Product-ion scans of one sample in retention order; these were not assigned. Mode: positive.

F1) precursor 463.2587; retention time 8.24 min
167.1086 82
281.9954 100
288.9127 86
319.2383 78
323.1264 84
343.2114 82
392.8769 69
415.9705 71
441.7167 94
460.3329 78
460.7899 74

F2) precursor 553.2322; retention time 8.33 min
119.0881 19
129.9896 18
158.9663 18
163.9868 20
175.9581 17
197.1240 18
226.9496 22
239.1760 18
243.9337 19
272.0999 21
288.9160 21
307.2264 17
350.9501 17
371.8385 21
403.1813 18
409.2952 17
419.1791 31
437.1479 23
438.8349 19
440.8595 19
479.2221 18
551.3558 100

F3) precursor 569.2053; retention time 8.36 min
158.9631 53
226.9536 64
228.9509 60
237.2651 45
256.9543 52
333.7018 48
336.9091 55
362.9283 100
364.9239 48
366.9037 58
395.9244 49
430.9030 51
451.2509 65
494.5715 55
496.0998 49
566.3613 52
567.3492 58

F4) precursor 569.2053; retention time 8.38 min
73.9854 54
151.1179 75
153.1581 61
170.9852 69
226.9496 80
227.9612 69
287.0920 68
288.9194 55
339.1268 51
364.9429 51
430.9128 100
434.0074 55
451.9192 75
495.5725 58
520.1741 49
523.0289 49
549.3392 87
555.4300 80
566.3656 59
566.6267 51
566.8779 55
567.2751 52

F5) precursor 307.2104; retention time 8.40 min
137.1359 10
156.0859 8
173.0945 9
193.1894 9
203.1439 9
204.9778 10
208.1790 10
243.9989 10
247.2055 10
247.9446 9
271.1747 12
272.8752 10
305.1568 100
305.2722 12

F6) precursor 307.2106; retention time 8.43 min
102.8816 10
119.0816 14
138.0980 10
147.0786 10
161.1318 11
173.1286 12
174.0018 9
175.9528 11
220.9268 10
251.2307 11
259.2374 11
259.8948 12
268.9342 12
270.1465 14
292.1628 9
301.7872 13
305.1570 100
305.2094 15
305.2444 14

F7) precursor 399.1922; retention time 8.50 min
202.0361 76
238.1150 91
279.1380 87
300.1469 76
307.2018 76
313.1751 87
357.1443 89
383.2079 76
397.1847 85
397.2838 100

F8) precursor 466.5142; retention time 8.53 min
150.0557 36
156.1384 54
158.9724 46
233.0717 42
238.0268 38
242.2862 39
251.0608 33
262.9214 33
277.1801 39
288.0207 40
298.1646 48
321.2262 41
362.9235 36
376.2081 47
383.1192 33
395.1888 34
401.9440 34
406.1409 39
463.2732 59
463.3069 47
463.7751 100
464.2965 52

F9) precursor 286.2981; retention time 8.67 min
95.0867 23
121.0992 21
123.1136 21
129.0947 20
143.1393 17
150.1553 20
151.1105 22
161.1343 16
165.1255 19
169.1241 20
189.1598 100
190.1679 21
207.1756 50
209.1134 17
209.1825 23
241.9853 25
242.2424 21
247.8945 17
249.1779 20
252.1211 22
284.2906 36
284.3264 22

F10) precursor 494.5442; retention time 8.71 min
164.1192 45
174.8376 49
220.9298 49
226.9487 79
242.1617 51
251.1832 48
270.3146 45
288.9181 100
290.0469 45
309.1409 53
330.8462 46
356.9148 62
377.8922 45
386.2217 42
421.2641 45
430.9274 56
460.3057 68
463.2737 53
465.5174 51
491.5966 43
492.2913 44
492.7889 48

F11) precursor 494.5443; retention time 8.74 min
127.0339 59
200.8585 66
216.9397 52
226.9505 66
235.0601 49
242.2799 51
244.2854 51
270.3170 100
283.2874 62
294.9288 66
301.2070 52
327.1860 63
333.0699 58
350.1604 58
407.1923 59
409.1789 54
414.2636 61
420.7871 70
487.8229 61
491.2094 56
491.2905 63
492.3261 49

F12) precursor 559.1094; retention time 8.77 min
116.9756 7
197.9747 8
284.0518 7
292.2075 6
292.2548 7
301.2105 100
301.3429 4
302.0575 9
302.2148 15
303.2189 7
352.9034 6
389.9437 6
409.1790 9
422.8803 8
492.2953 9
494.2315 7
496.3356 7
525.3948 6
528.2959 7
556.8577 9
557.2852 6
557.3510 8

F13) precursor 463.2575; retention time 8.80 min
158.9664 73
247.1713 67
258.8115 62
258.9204 70
259.9260 67
283.0225 67
305.1020 64
334.1494 57
374.3799 86
449.2613 57
451.2426 71
460.3066 100
461.2766 44

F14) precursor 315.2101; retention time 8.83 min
155.1027 30
171.0215 39
180.1303 31
184.8843 35
220.0167 33
225.8713 43
227.9551 28
237.9247 34
247.9415 34
257.0882 34
261.1123 30
262.9391 47
270.9682 43
271.8962 27
274.7063 33
296.0643 43
300.8094 27
312.3058 31
313.2118 100

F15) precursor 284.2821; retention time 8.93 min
102.0924 39
105.0692 45
109.1047 44
123.1158 40
137.0946 36
147.1121 35
149.1348 45
161.1337 48
163.1459 94
163.9201 37
167.1429 35
171.1331 35
189.1612 100
189.1874 38
211.1673 39
212.8801 42
247.2412 99
257.2696 34
265.2467 35
266.2734 34
267.2063 33
276.1592 39

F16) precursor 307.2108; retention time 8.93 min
185.1167 12
201.0750 12
243.2714 13
305.1538 100

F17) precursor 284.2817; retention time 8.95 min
64.9585 33
93.0712 41
95.0828 33
97.1022 38
105.8523 34
107.0823 31
111.1161 40
123.1188 32
135.1109 35
139.1102 60
148.1232 38
151.1423 32
176.8118 33
189.1611 54
190.1656 40
192.1837 35
207.1706 56
241.2056 32
247.2405 98
265.2483 100
267.2231 40
282.2793 56

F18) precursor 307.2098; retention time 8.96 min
145.1538 17
158.9637 15
199.1663 12
284.9509 13
305.1226 10
305.1560 100

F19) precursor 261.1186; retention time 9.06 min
129.9850 37
131.0196 42
146.1075 41
180.0048 39
199.1327 55
213.9187 36
259.0785 100
259.2825 49

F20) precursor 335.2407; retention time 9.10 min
129.9828 58
158.9638 72
189.1249 69
209.1538 97
229.9368 69
293.1366 66
293.2033 100
332.3289 64
333.1492 66
333.1903 72
333.2200 59

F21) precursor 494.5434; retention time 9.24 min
124.9741 23
158.9664 30
166.0913 25
201.0671 28
222.9911 28
226.9485 100
243.2784 23
264.1672 26
270.3197 73
288.9225 25
310.8831 30
320.8728 29
356.9116 25
362.3545 27
405.1102 23
449.3590 23
473.5790 23
491.2867 24
491.3337 26
491.8136 26
492.2993 32
492.5460 44

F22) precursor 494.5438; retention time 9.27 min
156.9528 34
158.9640 50
226.9493 55
229.1110 36
242.2843 33
265.1875 40
281.7920 31
288.9232 100
289.9188 33
318.7943 33
356.9115 32
359.8699 35
362.9369 41
424.8956 29
426.0708 44
438.2354 33
455.1287 29
469.4606 36
481.9238 31
492.3133 40
492.5511 78
492.7990 32

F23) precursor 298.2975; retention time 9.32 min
146.1121 6
159.9640 5
238.2485 4
255.0019 4
256.2607 100
257.1040 6
257.2645 27
258.2686 7
259.2788 6
296.2011 5
296.2902 5

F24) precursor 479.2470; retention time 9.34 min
141.1768 29
158.9663 35
243.0517 35
243.1510 44
256.2631 100
288.9262 32
346.8938 41
359.4390 27
403.2773 33
408.2368 46
411.1738 26
411.7270 35
417.8318 33
440.2412 30
441.2859 27
446.2882 34
460.2846 30
476.3159 33
476.7835 34
477.1526 36
477.2927 47
477.3939 27

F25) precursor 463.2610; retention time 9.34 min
203.1043 58
226.9496 58
258.8947 55
287.1393 66
303.1893 65
339.0609 62
385.2355 100
393.2048 58
396.8795 53
417.1689 63
439.0977 61
439.8613 65
448.2961 52
460.3019 59
461.2759 63
461.3188 59

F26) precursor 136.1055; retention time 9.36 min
106.0634 42
117.9613 51
120.0778 83
121.0838 100
122.0803 30
133.9590 30

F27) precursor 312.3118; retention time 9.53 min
126.9462 76
143.0321 72
163.1389 78
172.9844 88
269.0906 78
271.1384 78
276.0504 100
310.3102 68

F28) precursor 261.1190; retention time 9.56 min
239.1048 79
259.0825 74
259.1070 100
259.1537 91
259.2851 74

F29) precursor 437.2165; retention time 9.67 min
127.1525 74
131.0331 91
215.0815 59
300.9678 68
301.1800 48
301.2130 59
303.8927 62
304.9936 61
356.2004 56
371.1511 67
385.8069 65
420.3083 79
434.2817 62
435.2250 70
435.2915 100
435.4757 65

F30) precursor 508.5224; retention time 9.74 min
102.0868 51
177.1086 45
226.9460 100
265.1613 57
269.1466 55
270.2809 41
284.2998 42
306.8949 94
326.3331 42
338.0905 40
340.3560 49
370.3663 40
382.9473 49
418.2144 45
437.2377 47
464.5073 41
505.2613 39
505.5477 48
506.1498 41
506.2192 47
506.5268 79

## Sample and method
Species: Cyanobacteria
Instrument: maXis
Preparation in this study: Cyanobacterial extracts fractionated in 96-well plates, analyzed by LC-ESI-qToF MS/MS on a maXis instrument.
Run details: method: LC-ESI-qToF MS/MS, maXis
Project: Cyanobacteria
